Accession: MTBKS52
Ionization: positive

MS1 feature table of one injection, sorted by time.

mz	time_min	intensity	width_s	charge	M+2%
114.074	8.68	1.1e1	5	-	-
258.885	8.69	1.9e1	4	-	-
112.958	8.69	1.8e1	8	-	-
172.976	8.71	1.2e1	11	-	-
242.884	8.72	9.1e0	6	-	-
117.961	8.74	1.6e1	7	-	-
145.929	8.74	1.9e1	10	-	-
143.958	8.75	3.1e1	8	-	-
154.995	8.75	2.1e1	4	-	-
243.877	8.75	1.4e1	8	-	-
142.960	8.78	1.0e1	5	-	-
282.914	8.79	1.1e1	4	-	-
258.886	8.81	2.4e1	5	-	-
114.971	8.82	2.2e1	17	-	-
126.960	8.82	1.3e1	8	-	-
100.508	8.83	3.8e1	100	-	-
112.519	8.83	1.6e1	4	-	-
184.983	8.84	2.4e1	4	-	-
153.980	8.84	1.2e1	7	-	-
139.986	8.85	3.4e1	6	-	-
171.997	8.85	2.5e1	4	-	-
111.519	8.85	2.2e1	37	-	-
158.005	8.85	1.4e1	5	-	-
159.966	8.87	2.1e1	6	-	-
141.000	8.88	1.2e1	4	-	-
124.958	8.90	1.0e1	4	-	-
139.992	8.94	3.1e1	4	-	-
176.974	8.94	1.1e1	4	-	-
169.979	8.95	3.0e1	18	-	-
159.962	8.96	1.6e1	7	-	-
139.987	8.97	3.0e1	5	-	-
113.010	8.97	1.5e1	4	-	-
153.987	8.98	1.2e1	8	-	-
110.517	8.99	1.1e1	5	-	-
115.967	9.00	3.4e1	21	-	-
241.884	9.00	3.3e1	9	-	-
112.959	9.00	2.2e1	4	-	-
156.961	9.00	1.6e1	3	-	-
143.961	9.01	3.0e1	14	-	-
124.958	9.01	9.1e0	4	-	-
145.934	9.03	2.5e1	2	-	-
243.881	9.03	9.1e0	4	-	-
267.126	9.06	5.3e1	5	-	-
131.962	9.06	1.1e1	3	-	-
171.992	9.07	2.0e1	10	-	-
122.066	9.07	1.0e1	3	-	-
487.095	9.07	2.3e1	4	-	-
369.165	9.07	2.0e1	4	-	-
113.012	9.07	1.4e1	6	-	-
486.098	9.08	3.6e1	7	-	-
249.030	9.08	1.3e1	4	-	-
172.977	9.08	1.2e1	5	-	-
321.042	9.08	1.0e1	4	-	-
112.517	9.09	1.3e1	17	-	-
126.954	9.09	9.5e0	3	-	-
466.220	9.10	5.9e1	8	-	-
169.975	9.10	2.7e1	3	-	-
411.156	9.11	1.3e1	2	-	-
303.891	9.12	2.2e1	3	-	-
113.017	9.12	1.6e1	12	-	-
100.014	9.12	1.0e1	4	-	-
241.885	9.13	3.7e1	11	-	-
795.336	9.13	2.4e1	6	-	-
117.962	9.13	1.3e1	8	-	-
165.984	9.14	1.0e1	3	-	-
419.219	9.15	5.6e1	7	-	-
425.133	9.15	2.2e1	6	-	-
127.972	9.15	1.1e1	2	-	-
147.064	9.16	1.4e1	3	-	-
258.882	9.17	2.1e1	4	-	-
111.516	9.18	1.9e1	4	-	-
149.951	9.18	1.5e1	6	-	-
140.998	9.18	1.4e1	6	-	-
466.219	9.19	4.8e1	5	-	-
101.071	9.19	1.4e1	2	-	-
303.877	9.19	1.2e1	3	-	-
187.963	9.21	1.0e1	3	-	-
258.890	9.23	2.1e1	3	-	-
100.013	9.23	9.1e0	8	-	-
159.966	9.24	2.0e1	4	-	-
153.975	9.25	1.1e1	4	-	-
199.985	9.26	1.3e1	3	-	-
185.982	9.27	9.1e0	4	-	-
303.889	9.28	1.6e1	4	-	-
139.986	9.28	3.7e1	11	-	-
112.958	9.28	2.4e1	5	-	-
169.977	9.30	2.9e1	6	-	-
145.933	9.30	1.9e1	5	-	-
147.967	9.31	1.1e1	3	-	-
258.883	9.32	3.0e1	7	-	-
149.955	9.32	1.3e1	7	-	-
117.958	9.32	9.1e0	5	-	-
143.957	9.33	2.1e1	4	-	-
303.884	9.33	2.0e1	7	-	-
126.962	9.34	1.6e1	4	-	-
242.892	9.34	1.1e1	4	-	-
213.888	9.35	1.0e1	4	-	-
111.520	9.37	2.4e1	26	-	-
156.980	9.37	2.0e1	4	-	-
114.973	9.37	1.9e1	17	-	-
139.988	9.39	4.0e1	11	-	-
153.988	9.39	1.4e1	4	-	-
171.992	9.39	2.1e1	20	-	-
110.018	9.40	4.4e1	22	-	-
159.963	9.40	2.2e1	7	-	-
165.984	9.40	1.2e1	7	-	-
157.998	9.40	9.1e0	5	-	-
115.965	9.42	3.2e1	25	-	-
169.978	9.43	3.2e1	3	-	-
149.949	9.43	1.4e1	8	-	-
241.887	9.44	3.2e1	6	-	-
154.990	9.45	2.9e1	9	-	-
172.981	9.46	1.2e1	7	-	-
100.008	9.46	9.3e0	5	-	-
117.958	9.47	1.7e1	5	-	-
113.011	9.48	1.5e1	3	-	-
110.520	9.49	1.0e1	6	-	-
159.967	9.50	2.4e1	3	-	-
100.013	9.51	1.1e1	14	-	-
143.959	9.53	2.7e1	13	-	-
184.983	9.53	2.4e1	5	-	-
113.016	9.53	1.5e1	5	-	-
101.073	9.53	1.2e1	2	-	-
126.964	9.56	1.2e1	5	-	-
258.892	9.57	2.2e1	5	-	-
157.998	9.57	9.1e0	5	-	-
111.984	9.59	3.2e1	17	-	-
154.985	9.59	2.8e1	5	-	-
169.976	9.59	2.3e1	9	-	-
112.519	9.59	1.6e1	14	-	-
241.883	9.60	3.8e1	13	-	-
140.993	9.60	2.0e1	6	-	-
113.013	9.60	1.4e1	4	-	-
144.985	9.61	9.1e0	5	-	-
114.974	9.61	1.5e1	10	-	-
139.987	9.63	3.9e1	12	-	-
303.880	9.63	1.8e1	11	-	-
184.987	9.64	3.6e1	14	-	-
199.983	9.64	1.4e1	4	-	-
149.950	9.66	1.3e1	13	-	-
169.977	9.68	3.0e1	4	-	-
171.993	9.69	1.4e1	3	-	-
147.970	9.70	1.0e1	5	-	-
153.986	9.71	1.4e1	4	-	-
111.982	9.72	3.1e1	6	-	-
100.014	9.72	1.3e1	7	-	-
241.884	9.77	4.6e1	11	-	-
258.886	9.78	2.9e1	6	-	-
143.963	9.78	3.4e1	4	-	-
258.890	9.78	2.6e1	9	-	-
117.930	9.78	1.1e1	4	-	-
114.971	9.79	2.1e1	6	-	-
100.008	9.80	1.1e1	9	-	-
171.989	9.81	2.1e1	6	-	-
171.996	9.82	1.7e1	4	-	-
223.985	9.82	1.2e1	11	-	-
115.965	9.83	3.2e1	38	-	-
113.014	9.83	1.3e1	7	-	-
158.005	9.83	9.7e0	3	-	-
112.957	9.84	2.8e1	4	-	-
183.081	9.86	1.5e1	5	-	-
149.956	9.88	1.2e1	5	-	-
303.881	9.89	1.8e1	5	-	-
139.989	9.90	3.8e1	2	-	-
223.994	9.90	1.3e1	7	-	-
242.891	9.90	1.2e1	5	-	-
126.968	9.90	1.0e1	7	-	-
169.975	9.91	2.5e1	8	-	-
113.017	9.91	1.4e1	6	-	-
156.995	9.93	1.3e1	5	-	-
117.959	9.93	1.1e1	10	-	-
102.089	9.94	1.1e1	4	-	-
142.988	9.94	1.1e1	5	-	-
149.951	9.95	1.0e1	8	-	-
114.970	9.95	1.0e1	6	-	-
153.990	9.97	1.2e1	4	-	-
169.978	10.00	2.5e1	4	-	-
159.967	10.00	2.0e1	5	-	-
243.883	10.00	1.4e1	6	-	-
172.976	10.00	1.3e1	7	-	-
415.216	10.01	3.4e1	7	-	-
111.522	10.01	2.4e1	4	-	-
171.992	10.01	1.4e1	5	-	-
111.984	10.02	3.2e1	9	-	-
110.018	10.04	4.8e1	28	-	-
303.883	10.04	1.9e1	6	-	-
184.981	10.05	3.2e1	6	-	-
446.255	10.06	2.9e1	6	-	-
159.971	10.08	2.1e1	4	-	-
100.012	10.09	1.3e1	5	-	-
282.915	10.09	1.1e1	6	-	-
112.517	10.10	1.9e1	11	-	-
153.980	10.10	1.4e1	2	-	-
241.885	10.12	4.5e1	5	-	-
145.950	10.12	2.1e1	6	-	-
184.984	10.15	3.5e1	6	-	-
242.880	10.16	1.1e1	4	-	-
101.070	10.16	1.0e1	5	-	-
241.888	10.17	3.7e1	4	-	-
337.236	10.19	5.2e1	13	-	-
446.244	10.20	1.8e1	6	-	-
338.245	10.20	1.3e1	5	-	-
415.211	10.21	2.6e1	5	-	-
367.153	10.21	1.8e1	3	-	-
101.505	10.21	9.5e0	5	-	-
111.520	10.22	2.8e1	17	-	-
137.973	10.22	1.3e1	3	-	-
694.400	10.22	2.8e1	6	-	-
113.016	10.22	1.7e1	15	-	-
110.522	10.22	1.0e1	5	-	-
100.010	10.26	1.2e1	6	-	-
732.305	10.27	1.0e1	4	-	-
497.315	10.27	2.2e1	12	-	-
112.963	10.27	1.9e1	4	-	-
730.274	10.28	3.2e1	10	-	-
115.961	10.28	2.7e1	6	-	-
258.884	10.28	2.0e1	5	-	-
700.349	10.29	2.7e1	3	-	-
253.915	10.30	9.1e0	4	-	-
182.982	10.31	2.9e1	6	-	-
354.276	10.31	1.3e1	4	-	-
165.987	10.31	1.2e1	11	-	-
169.975	10.32	1.8e1	6	-	-
157.998	10.32	1.0e1	5	-	-
147.961	10.32	9.9e0	5	-	-
184.986	10.37	3.5e1	11	-	-
112.519	10.38	1.6e1	7	-	-
381.269	10.39	2.0e1	5	-	-
101.069	10.39	1.1e1	7	-	-
159.970	10.40	2.0e1	4	-	-
519.323	10.41	5.0e1	7	-	-
184.980	10.41	3.1e1	5	-	-
477.288	10.41	1.9e1	5	-	-
169.975	10.42	2.6e1	4	-	-
130.968	10.43	5.7e1	18	-	-
113.015	10.44	2.2e1	32	-	-
366.148	10.44	1.8e1	6	-	-
694.396	10.45	3.8e1	17	-	-
261.219	10.45	1.1e1	5	-	-
367.143	10.46	3.2e1	10	-	-
154.989	10.46	3.1e1	8	-	-
117.958	10.46	2.1e1	4	-	-
730.287	10.47	4.3e1	8	-	-
242.881	10.48	9.1e0	5	-	-
143.958	10.49	3.1e1	7	-	-
695.407	10.49	1.6e1	6	-	-
101.504	10.49	1.0e1	4	-	-
140.997	10.52	3.1e1	4	-	-
694.407	10.52	2.9e1	8	-	-
171.988	10.52	1.8e1	5	-	-
110.521	10.52	1.0e1	8	-	-
172.976	10.53	9.1e0	5	-	-
112.517	10.54	1.7e1	6	-	-
731.298	10.55	2.0e1	4	1	-
145.929	10.55	1.1e1	3	-	-
476.283	10.55	6.2e1	12	-	-
184.989	10.55	3.7e1	5	-	-
477.275	10.55	2.2e1	4	-	-
112.960	10.55	1.9e1	9	-	-
254.923	10.55	1.1e1	3	-	-
130.966	10.56	5.6e1	43	-	-
258.887	10.57	2.3e1	5	-	-
282.914	10.58	1.1e1	5	-	-
171.994	10.60	1.6e1	5	-	-
731.268	10.60	1.3e1	5	-	-
492.281	10.63	1.4e1	3	-	-
139.988	10.64	5.2e1	54	-	-
130.968	10.65	5.0e1	5	-	-
241.883	10.65	3.8e1	5	-	-
111.520	10.65	3.1e1	18	-	-
100.012	10.66	1.5e1	8	-	-
114.970	10.66	1.1e1	5	-	-
354.271	10.67	1.5e1	5	-	-
154.991	10.68	2.5e1	4	-	-
243.885	10.69	1.3e1	4	-	-
172.974	10.69	1.1e1	5	-	-
169.975	10.70	1.8e1	3	-	-
113.017	10.70	1.6e1	5	-	-
114.966	10.70	1.3e1	8	-	-
158.000	10.70	1.2e1	6	-	-
186.958	10.71	5.9e1	13	-	-
112.956	10.71	1.3e1	3	-	-
236.944	10.71	9.6e0	5	-	-
274.864	10.71	9.1e0	4	-	-
353.264	10.72	5.1e1	3	-	-
110.018	10.73	5.3e1	49	-	-
159.965	10.74	1.8e1	3	-	-
223.989	10.74	1.3e1	5	-	-
126.961	10.75	9.1e0	4	-	-
140.995	10.76	2.8e1	26	-	-
101.074	10.76	9.9e0	4	-	-
111.518	10.78	2.9e1	7	-	-
111.982	10.79	2.5e1	5	-	-
477.280	10.79	1.2e1	4	-	-
101.065	10.80	9.1e0	6	-	-
114.068	10.80	9.1e0	5	-	-
112.517	10.81	2.3e1	18	-	-
145.952	10.81	1.8e1	5	-	-
169.975	10.81	1.5e1	4	-	-
117.960	10.81	1.4e1	10	-	-
100.958	10.81	1.0e1	4	-	-
143.960	10.82	4.1e1	20	-	-
199.987	10.82	9.1e0	4	-	-
115.965	10.82	3.6e1	53	-	-
163.993	10.82	9.1e0	4	-	-
110.512	10.82	9.1e0	4	-	-
184.985	10.83	3.8e1	4	-	-
130.970	10.84	4.9e1	5	-	-
171.993	10.84	1.6e1	3	-	-
286.913	10.84	1.0e1	4	-	-
117.935	10.84	9.1e0	8	-	-
111.523	10.85	3.3e1	4	-	-
258.888	10.85	2.7e1	4	-	-
139.985	10.86	5.3e1	13	-	-
154.993	10.87	2.6e1	12	-	-
101.072	10.87	1.5e1	5	-	-
128.949	10.88	4.5e1	5	-	-
213.884	10.88	1.2e1	3	-	-
184.982	10.89	4.1e1	6	-	-
143.961	10.91	3.6e1	5	-	-
171.997	10.91	1.1e1	4	-	-
159.970	10.93	2.0e1	5	-	-
241.887	10.94	4.7e1	5	-	-
169.977	10.95	1.9e1	7	-	-
277.216	10.96	5.7e1	13	-	-
158.001	10.96	9.9e0	8	-	-
112.964	10.97	1.8e1	5	-	-
125.982	10.97	1.0e1	5	-	-
139.990	10.98	4.7e1	5	-	-
139.986	10.99	4.9e1	6	-	-
111.984	11.00	2.3e1	19	-	-
101.069	11.00	1.2e1	3	-	-
241.883	11.01	4.0e1	6	1	-
111.519	11.01	3.2e1	18	-	-
113.018	11.01	1.9e1	8	-	-
110.017	11.03	5.9e1	29	-	-
140.961	11.04	1.4e1	7	-	-
184.986	11.06	4.8e1	4	-	-
100.014	11.06	1.5e1	4	-	-
101.006	11.06	9.1e0	6	-	-
277.219	11.07	6.0e1	4	-	-
149.957	11.07	1.1e1	5	-	-
487.232	11.07	9.1e0	5	-	-
182.972	11.08	3.2e1	5	-	-
112.515	11.08	1.6e1	6	-	-
101.072	11.08	1.4e1	9	-	-
223.989	11.09	1.5e1	8	-	-
153.983	11.09	1.2e1	6	-	-
112.962	11.10	2.0e1	4	-	-
165.989	11.13	1.7e1	8	-	-
334.252	11.13	1.7e1	5	-	-
114.974	11.14	1.4e1	5	-	-
157.998	11.14	1.3e1	4	-	-
101.509	11.14	1.0e1	5	-	-
479.297	11.15	3.3e1	8	-	-
505.261	11.15	2.0e1	6	-	-
506.249	11.16	1.0e1	4	-	-
140.994	11.17	2.7e1	5	-	-
542.314	11.17	1.9e1	5	-	-
163.992	11.17	9.1e0	5	-	-
110.518	11.18	1.1e1	2	-	-
184.987	11.19	4.6e1	9	-	-
172.974	11.19	1.3e1	3	-	-
111.522	11.20	3.7e1	6	-	-
527.233	11.20	2.3e1	3	-	-
159.968	11.21	1.5e1	4	-	-
128.952	11.22	5.2e1	38	-	-
156.989	11.22	1.5e1	3	-	-
144.979	11.22	1.0e1	3	-	-
101.070	11.23	1.6e1	5	-	-
143.960	11.24	3.5e1	2	-	-
154.989	11.25	3.1e1	5	-	-
335.257	11.25	1.1e1	3	-	-
169.976	11.26	2.3e1	8	-	-
111.978	11.26	2.6e1	6	-	-
635.180	11.26	1.3e1	7	-	-
139.988	11.27	5.6e1	12	-	-
115.967	11.28	3.6e1	18	-	-
125.967	11.28	9.8e0	5	-	-
143.962	11.29	4.3e1	6	-	-
353.268	11.29	3.3e1	5	-	-
113.014	11.29	1.9e1	10	-	-
140.955	11.29	1.4e1	6	-	-
633.187	11.30	1.7e1	4	-	-
522.288	11.31	4.5e1	3	-	-
241.885	11.31	4.1e1	7	-	-
101.509	11.31	9.1e0	3	-	-
579.278	11.31	3.0e1	9	-	-
635.204	11.31	1.2e1	3	-	-
505.258	11.32	1.7e1	5	-	-
111.519	11.33	4.6e1	16	-	-
145.957	11.33	1.8e1	6	-	-
497.303	11.34	1.0e1	7	-	-
243.888	11.35	1.5e1	4	-	-
158.002	11.35	1.3e1	5	-	-
137.968	11.35	1.3e1	6	-	-
171.987	11.35	9.1e0	7	-	-
144.979	11.36	1.5e1	3	-	-
182.972	11.37	4.5e1	4	-	-
112.517	11.37	2.5e1	23	-	-
